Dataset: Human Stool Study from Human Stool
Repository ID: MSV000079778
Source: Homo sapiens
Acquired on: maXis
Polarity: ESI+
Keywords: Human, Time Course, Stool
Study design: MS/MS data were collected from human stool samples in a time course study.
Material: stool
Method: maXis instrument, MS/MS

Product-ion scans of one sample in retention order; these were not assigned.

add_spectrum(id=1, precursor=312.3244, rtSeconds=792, ms2={114.093: 8.8, 139.113: 9.1, 144.135: 11.6, 147.073: 9.4, 156.993: 9.0, 179.025: 9.4, 192.091: 10.4, 228.071: 10.1, 252.242: 11.7, 273.163: 9.8, 294.119: 10.0, 310.251: 10.8, 310.308: 13.3, 312.326: 100.0})

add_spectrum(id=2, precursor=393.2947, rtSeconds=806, ms2={121.029: 11.7, 149.021: 100.0, 149.139: 11.4, 150.028: 28.6, 151.031: 13.6, 167.995: 16.4, 174.986: 18.3, 195.070: 18.6, 228.035: 13.8, 241.073: 15.9, 279.026: 11.4, 297.107: 30.9, 328.225: 12.4, 393.293: 50.3})

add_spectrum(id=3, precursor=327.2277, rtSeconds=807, ms2={86.892: 10.0, 90.948: 9.7, 102.088: 9.0, 114.090: 9.1, 126.057: 10.0, 144.142: 9.0, 165.112: 13.6, 230.872: 12.8, 241.116: 9.1, 256.266: 9.4, 284.292: 21.5, 285.291: 15.7, 325.219: 15.3, 327.229: 100.0})

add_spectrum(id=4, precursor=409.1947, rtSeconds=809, ms2={133.103: 11.8, 177.005: 11.8, 202.049: 11.2, 220.050: 16.9, 239.114: 11.3, 242.053: 28.9, 249.123: 12.9, 283.239: 12.9, 293.116: 12.9, 311.125: 24.6, 311.184: 17.2, 312.127: 13.1, 407.286: 17.4, 409.198: 100.0})

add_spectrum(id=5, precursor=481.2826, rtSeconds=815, ms2={145.017: 7.0, 168.099: 7.2, 173.016: 7.9, 184.026: 7.6, 191.112: 10.7, 353.068: 7.2, 374.267: 7.9, 391.104: 8.4, 435.250: 7.2, 451.781: 7.4, 461.430: 19.0, 479.338: 15.7, 479.433: 9.6, 481.280: 100.0})

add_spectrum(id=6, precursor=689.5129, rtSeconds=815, ms2={97.943: 11.1, 231.126: 11.7, 280.123: 11.1, 309.272: 14.0, 325.167: 10.4, 381.749: 10.9, 410.188: 13.3, 546.952: 10.4, 547.356: 12.4, 653.929: 10.8, 686.448: 11.4, 687.466: 16.2, 687.813: 11.6, 689.512: 100.0})

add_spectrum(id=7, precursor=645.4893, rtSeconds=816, ms2={142.968: 5.3, 163.068: 5.3, 177.118: 4.9, 179.113: 7.7, 197.118: 5.5, 247.079: 5.6, 253.203: 7.2, 345.058: 5.2, 395.203: 5.8, 410.289: 6.7, 420.420: 6.3, 642.488: 6.0, 643.071: 6.1, 645.490: 100.0})

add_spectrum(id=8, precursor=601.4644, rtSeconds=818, ms2={112.088: 2.9, 137.062: 3.4, 159.045: 3.0, 162.997: 3.3, 173.089: 2.9, 235.208: 2.8, 238.055: 2.8, 259.149: 2.8, 334.219: 2.8, 364.245: 2.8, 445.231: 3.0, 484.939: 2.8, 599.458: 4.3, 601.464: 100.0})

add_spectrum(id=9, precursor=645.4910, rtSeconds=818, ms2={108.082: 11.2, 154.970: 10.1, 186.113: 11.0, 252.266: 11.0, 307.179: 11.3, 351.148: 10.5, 371.213: 9.9, 403.325: 10.1, 449.376: 11.5, 457.341: 10.8, 527.255: 10.6, 622.432: 9.9, 643.315: 10.1, 645.495: 100.0})

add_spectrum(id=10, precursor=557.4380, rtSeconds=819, ms2={163.068: 2.2, 183.016: 2.0, 196.982: 1.7, 269.183: 1.9, 328.134: 1.8, 357.768: 1.9, 371.169: 1.9, 372.724: 1.7, 391.934: 2.2, 421.391: 1.8, 512.201: 1.8, 555.383: 1.7, 555.587: 1.7, 557.437: 100.0})

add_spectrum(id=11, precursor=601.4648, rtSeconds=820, ms2={215.025: 5.6, 294.147: 5.3, 301.205: 5.7, 311.121: 5.9, 337.191: 5.4, 409.191: 8.4, 413.096: 5.3, 426.980: 5.3, 439.266: 5.6, 472.466: 5.7, 479.143: 6.5, 598.938: 5.6, 599.436: 6.2, 601.466: 100.0})

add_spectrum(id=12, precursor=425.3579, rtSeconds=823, ms2={116.972: 5.8, 131.001: 5.7, 158.972: 3.6, 158.989: 5.7, 160.992: 4.2, 173.000: 5.2, 173.092: 4.0, 181.051: 4.1, 190.997: 4.9, 191.017: 3.5, 342.206: 4.3, 378.215: 3.8, 423.235: 4.2, 425.358: 100.0})

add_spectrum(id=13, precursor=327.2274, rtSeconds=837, ms2={175.019: 10.8, 199.882: 10.2, 202.852: 11.8, 204.862: 11.3, 221.119: 10.5, 233.900: 26.6, 235.890: 10.8, 239.071: 10.7, 251.914: 11.2, 256.262: 10.7, 279.899: 15.2, 324.672: 10.5, 325.217: 13.5, 327.227: 100.0})

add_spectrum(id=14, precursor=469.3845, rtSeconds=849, ms2={134.980: 11.2, 175.132: 10.5, 239.143: 13.0, 279.906: 11.8, 292.027: 10.7, 305.265: 10.7, 311.095: 11.1, 343.217: 10.7, 355.118: 11.1, 369.208: 13.9, 409.188: 21.2, 410.188: 12.5, 412.195: 11.2, 469.383: 100.0})

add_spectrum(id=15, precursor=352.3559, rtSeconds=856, ms2={110.102: 10.0, 120.088: 12.1, 143.085: 11.7, 203.067: 13.1, 209.071: 12.8, 213.105: 10.9, 230.147: 18.0, 245.151: 10.2, 249.132: 10.3, 278.172: 11.2, 284.292: 10.3, 312.169: 11.0, 333.151: 18.4, 352.357: 100.0})

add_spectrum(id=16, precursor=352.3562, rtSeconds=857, ms2={112.080: 9.9, 127.106: 9.5, 142.123: 9.7, 168.992: 10.6, 171.029: 9.7, 174.013: 12.1, 174.063: 11.2, 178.149: 12.1, 187.083: 13.0, 198.991: 9.0, 297.103: 10.3, 333.267: 9.3, 350.317: 11.0, 352.354: 100.0})

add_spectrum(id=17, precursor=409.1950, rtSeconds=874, ms2={167.175: 12.2, 173.070: 11.7, 182.948: 12.9, 189.049: 12.0, 241.045: 16.3, 242.015: 13.2, 242.051: 16.5, 245.111: 12.3, 253.052: 21.0, 269.035: 13.4, 269.927: 13.6, 293.114: 16.9, 311.118: 40.2, 409.195: 100.0})

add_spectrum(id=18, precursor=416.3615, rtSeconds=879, ms2={135.084: 9.3, 151.075: 100.0, 152.082: 16.0, 155.083: 9.3, 162.069: 9.5, 163.075: 12.6, 164.083: 13.0, 191.105: 34.3, 193.122: 10.2, 214.964: 9.0, 227.052: 9.0, 369.315: 12.6, 379.139: 10.5, 416.365: 14.2})

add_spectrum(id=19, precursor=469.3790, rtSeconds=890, ms2={125.090: 40.3, 156.023: 57.3, 258.039: 51.9, 269.104: 41.1, 273.008: 45.7, 286.994: 47.3, 313.020: 47.3, 343.219: 48.8, 355.267: 53.5, 377.172: 49.6, 409.195: 86.0, 425.964: 44.2, 466.525: 100.0, 467.214: 58.9})

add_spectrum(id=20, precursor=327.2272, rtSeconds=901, ms2={101.140: 11.6, 116.976: 12.1, 151.997: 10.5, 174.869: 10.6, 176.114: 9.6, 188.988: 12.3, 215.883: 14.4, 217.879: 13.7, 233.901: 11.6, 243.874: 15.8, 256.894: 10.5, 262.909: 11.3, 325.214: 17.8, 327.225: 100.0})

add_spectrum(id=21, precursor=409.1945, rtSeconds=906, ms2={131.003: 10.1, 144.094: 8.4, 161.139: 9.4, 172.068: 8.4, 219.926: 9.5, 241.038: 10.5, 242.051: 34.3, 243.049: 11.6, 275.128: 9.5, 309.961: 8.9, 311.123: 12.8, 312.116: 9.7, 407.174: 11.0, 409.196: 100.0})

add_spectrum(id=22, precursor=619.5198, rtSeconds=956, ms2={133.101: 13.5, 207.125: 12.9, 225.164: 12.2, 301.985: 13.3, 321.233: 13.1, 323.243: 45.4, 325.250: 12.0, 353.028: 12.4, 409.181: 15.3, 469.376: 12.4, 478.964: 12.6, 484.207: 12.0, 616.174: 15.6, 619.523: 100.0})

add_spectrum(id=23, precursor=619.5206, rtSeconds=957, ms2={162.995: 10.6, 164.917: 12.2, 253.017: 10.3, 291.230: 10.0, 320.261: 11.6, 321.233: 13.2, 323.248: 49.0, 353.199: 10.1, 358.069: 12.2, 564.853: 12.8, 617.285: 10.3, 617.429: 12.5, 617.474: 11.9, 619.519: 100.0})

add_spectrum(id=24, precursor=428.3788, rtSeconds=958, ms2={107.083: 16.1, 149.128: 15.1, 157.091: 16.8, 158.959: 20.6, 174.986: 13.0, 196.046: 13.8, 226.960: 11.9, 282.106: 14.4, 328.117: 11.9, 349.180: 15.3, 358.212: 15.5, 426.215: 12.7, 426.359: 15.3, 428.383: 100.0})

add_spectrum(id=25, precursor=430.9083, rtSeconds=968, ms2={90.975: 9.5, 109.106: 7.7, 158.961: 100.0, 159.962: 7.4, 162.003: 8.1, 183.148: 7.9, 226.947: 66.0, 229.001: 9.2, 246.112: 8.5, 273.216: 7.7, 375.002: 9.2, 427.373: 7.5, 428.718: 8.7, 429.209: 7.6})
